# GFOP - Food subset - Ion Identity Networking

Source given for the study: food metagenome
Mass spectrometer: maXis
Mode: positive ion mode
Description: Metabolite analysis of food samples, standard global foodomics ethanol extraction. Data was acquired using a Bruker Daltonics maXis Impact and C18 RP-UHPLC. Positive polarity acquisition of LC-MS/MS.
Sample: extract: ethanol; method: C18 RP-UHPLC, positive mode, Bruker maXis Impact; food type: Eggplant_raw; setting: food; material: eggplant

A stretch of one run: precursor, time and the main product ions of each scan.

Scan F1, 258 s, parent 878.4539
878.454:1000
876.277:44
875.276:117
355.115:28
337.104:35
325.106:59
289.215:36
219.104:43
177.055:117
137.059:63

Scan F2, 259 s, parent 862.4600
862.460:1000
860.442:9

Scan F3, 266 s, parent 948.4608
948.460:1000
946.446:10
906.478:12
905.474:42
904.471:88

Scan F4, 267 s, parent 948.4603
948.460:1000
946.446:8
906.475:14
905.473:46
904.470:83
844.449:5
744.398:7

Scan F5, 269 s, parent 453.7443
453.744:1000
415.340:242
414.336:849
396.327:74
382.683:66
382.178:96
253.193:145
157.101:96
129.055:103
85.029:129

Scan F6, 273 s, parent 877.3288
356.120:233
355.117:1000
341.138:215
337.106:224
326.109:142
325.106:673
219.101:164
201.054:347
177.054:896
175.038:196

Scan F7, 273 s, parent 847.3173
487.160:129
326.110:205
325.106:1000
293.080:97
219.100:135
177.054:108
175.039:394
165.054:91
149.059:169
133.027:99

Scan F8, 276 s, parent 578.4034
578.403:135
416.323:64
415.320:276
272.208:198
271.205:1000
254.198:106
253.194:483
157.101:90
147.116:67
115.075:72

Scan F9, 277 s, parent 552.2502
405.070:97
399.326:90
280.040:82
279.037:1000
261.028:213
255.209:414
253.194:248
237.028:203
219.017:153
201.006:123

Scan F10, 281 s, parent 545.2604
545.258:353
335.062:172
331.068:182
317.055:213
256.214:225
255.210:1000
253.194:352
203.020:583
185.010:208
85.028:170

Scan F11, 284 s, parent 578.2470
415.320:239
273.221:367
272.208:150
271.205:1000
255.209:111
254.198:102
253.194:476
157.101:87
147.117:87
145.048:105

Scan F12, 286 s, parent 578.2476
417.337:197
415.319:123
274.227:161
273.221:1000
272.207:118
271.205:586
255.208:248
253.194:273
161.133:240
115.075:126

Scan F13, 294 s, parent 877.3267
519.185:112
357.133:255
355.117:141
338.111:89
337.106:380
325.106:175
181.086:158
178.058:98
177.054:1000
137.059:498

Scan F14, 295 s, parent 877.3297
517.170:180
355.117:324
338.110:208
337.107:1000
326.111:92
325.107:401
305.080:175
201.054:172
177.054:388
137.059:315

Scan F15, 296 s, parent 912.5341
912.530:265
727.393:102
458.363:323
274.224:195
273.221:1000
255.211:401
186.149:146
147.065:151
129.054:170
114.091:225

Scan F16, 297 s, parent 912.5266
912.538:281
459.367:111
458.364:300
274.223:281
273.221:1000
255.210:431
186.146:113
147.064:183
129.055:248
114.092:202

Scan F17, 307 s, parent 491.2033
491.202:251
317.148:103
300.142:218
299.138:1000
281.128:96
258.133:220
257.129:938
239.117:64
231.113:308
229.134:83

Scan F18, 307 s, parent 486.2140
338.108:189
337.107:986
325.107:235
306.085:285
305.080:1000
290.058:220
277.084:193
257.128:163
201.054:386
137.060:604

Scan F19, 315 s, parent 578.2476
416.317:92
415.325:269
397.308:89
272.212:189
271.204:1000
254.201:83
253.196:486
157.101:79
133.099:92
85.030:84

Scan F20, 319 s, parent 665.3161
622.030:975
455.242:232
438.237:146
437.234:324
301.141:165
273.147:557
271.133:461
201.053:202
189.054:1000
173.058:146

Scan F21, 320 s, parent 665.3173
623.031:102
622.026:699
455.243:112
437.233:132
283.130:105
273.148:452
271.132:175
257.116:118
190.057:141
189.053:1000

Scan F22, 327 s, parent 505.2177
505.222:240
331.168:99
314.157:211
313.154:981
295.145:103
272.148:257
271.144:1000
245.129:239
243.148:130

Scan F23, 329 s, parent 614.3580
600.361:438
599.356:1000
273.186:97

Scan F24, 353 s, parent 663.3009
622.027:1000
453.228:160
435.217:132
417.206:165
293.211:141
292.201:85
291.197:293
273.183:101
255.103:86
163.037:147

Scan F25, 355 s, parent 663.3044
622.026:1000
453.225:129
418.206:104
417.207:217
293.208:172
291.192:359
273.185:162
163.038:130
155.104:94
107.085:95

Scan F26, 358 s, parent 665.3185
623.030:106
622.029:1000
455.241:132
437.234:136
294.214:247
293.210:990
275.201:136
257.116:165
163.038:237
151.110:132

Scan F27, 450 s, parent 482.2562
341.309:44
338.278:170
337.273:1000
263.240:50
183.041:47
148.997:308
127.015:44
123.116:45
109.101:56
95.087:74

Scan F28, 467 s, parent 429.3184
429.320:1000
411.345:33
410.343:139
399.350:14
398.340:52
160.077:45

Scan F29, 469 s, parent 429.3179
429.319:1000
411.343:129
410.340:278
399.343:91
398.342:210
186.094:47
185.084:49
160.076:149

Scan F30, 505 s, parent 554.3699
554.371:1000
552.401:59
505.334:46
447.296:56
389.264:34
369.332:33
331.216:28
184.073:88
